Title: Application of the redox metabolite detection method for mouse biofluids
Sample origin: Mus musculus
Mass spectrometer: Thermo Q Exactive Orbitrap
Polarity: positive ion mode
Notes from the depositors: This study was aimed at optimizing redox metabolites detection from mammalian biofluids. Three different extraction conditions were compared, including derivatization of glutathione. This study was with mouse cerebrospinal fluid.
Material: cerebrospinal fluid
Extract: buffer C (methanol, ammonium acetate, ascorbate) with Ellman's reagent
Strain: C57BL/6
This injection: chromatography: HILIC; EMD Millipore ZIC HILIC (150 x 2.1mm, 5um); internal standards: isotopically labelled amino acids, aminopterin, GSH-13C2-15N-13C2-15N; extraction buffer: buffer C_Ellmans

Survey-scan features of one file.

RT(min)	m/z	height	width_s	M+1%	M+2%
0.99	294.263	2.6e4	14	-	-
1.02	934.873	3.3e4	96	-	-
1.02	280.104	3.3e4	87	-	-
1.02	392.373	3.1e4	38	-	-
1.02	685.202	2.8e4	36	-	-
1.02	278.247	2.5e4	38	-	-
1.02	604.441	2.4e4	18	-	-
1.02	600.467	2.4e4	17	-	-
1.02	102.055	2.1e4	17	-	-
1.04	405.299	2.9e4	15	-	-
1.04	384.310	2.9e4	42	-	-
1.04	118.068	2.9e4	51	-	-
1.04	356.221	2.8e4	27	-	-
1.04	198.112	2.4e4	11	-	-
1.04	300.201	2.3e4	12	-	-
1.07	178.131	2.8e4	14	-	-
1.07	872.767	2.8e4	45	-	-
1.07	362.369	2.6e4	18	-	-
1.07	713.646	2.6e4	20	-	-
1.07	369.351	2.6e4	15	-	-
1.07	125.096	2.6e4	12	-	-
1.09	685.615	3.5e4	60	-	-
1.09	112.076	2.6e4	12	-	-
1.09	203.143	2.3e4	29	-	-
1.09	162.099	2.1e4	12	-	-
1.12	738.659	3.1e4	62	-	-
1.12	926.813	3.1e4	41	-	-
1.12	185.117	3.0e4	17	-	-
1.12	272.258	2.2e4	18	-	-
1.14	127.112	2.7e4	39	-	-
1.14	422.337	2.4e4	14	-	-
1.14	122.060	2.3e4	12	-	-
1.17	450.369	3.0e4	20	-	-
1.17	88.112	2.9e4	29	-	-
1.17	118.065	2.6e4	18	-	-
1.17	189.148	2.4e4	21	-	-
1.17	131.156	2.1e4	9	-	-
1.20	339.179	2.7e4	32	-	-
1.22	236.059	3.8e4	83	-	-
1.22	167.081	3.4e4	38	-	-
1.22	417.376	3.2e4	9	-	-
1.22	445.332	2.9e4	18	-	-
1.22	411.179	2.6e4	39	-	-
1.22	483.408	2.5e4	14	-	-
1.22	847.755	2.3e4	23	-	-
1.25	250.891	2.8e4	57	-	-
1.25	384.310	2.6e4	26	-	-
1.25	217.107	2.4e4	29	-	-
1.25	144.065	2.3e4	18	-	-
1.25	439.382	2.3e4	12	-	-
1.25	127.087	2.2e4	14	-	-
1.25	120.089	2.1e4	15	-	-
1.27	135.080	3.5e4	84	-	-
1.27	289.273	3.4e4	35	-	-
1.27	806.721	3.3e4	68	-	-
1.27	510.436	3.0e4	11	-	-
1.27	516.389	2.7e4	23	-	-
1.27	364.136	2.7e4	11	-	-
1.27	196.126	2.6e4	14	-	-
1.27	332.005	2.3e4	9	-	-
1.27	284.294	2.3e4	14	-	-
1.27	370.147	2.0e4	12	-	-
1.27	127.123	1.9e4	26	-	-
1.30	339.311	8.7e4	90	-	-
1.30	158.190	3.6e4	48	-	-
1.30	291.252	3.5e4	56	-	-
1.30	74.104	3.3e4	60	-	-
1.30	417.040	3.1e4	15	-	-
1.30	143.107	3.0e4	15	-	-
1.30	111.055	2.7e4	29	-	-
1.30	139.075	2.7e4	14	-	-
1.30	392.167	2.0e4	15	-	-
1.32	111.117	2.2e4	32	-	-
1.35	535.264	2.6e4	35	-	-
1.35	153.102	1.9e4	17	-	-
1.37	123.080	2.2e4	14	-	-
1.40	600.467	2.7e4	27	-	-
1.42	866.811	4.6e4	68	-	-
1.42	279.180	3.3e4	51	-	-
1.42	362.209	2.9e4	6	-	-
1.42	710.627	2.9e4	45	-	-
1.42	203.143	2.7e4	23	-	-
1.42	151.012	2.7e4	23	-	-
1.42	200.201	2.6e4	21	-	-
1.42	450.369	2.6e4	11	-	-
1.42	293.195	2.2e4	18	-	-
1.42	432.387	2.0e4	12	-	-
1.45	853.801	3.6e4	89	-	-
1.45	210.181	2.6e4	23	-	-
1.45	198.112	2.2e4	30	-	-
1.45	161.165	2.0e4	14	-	-
1.47	417.376	2.4e4	17	-	-
1.47	288.253	2.4e4	17	-	-
1.50	657.584	2.6e4	39	-	-
1.52	150.112	4.0e4	117	-	-
1.52	139.018	3.8e4	75	-	-
1.52	314.147	2.9e4	63	-	-
1.52	405.299	2.8e4	24	-	-
1.52	230.175	2.3e4	14	-	-
1.52	112.076	2.1e4	15	-	-
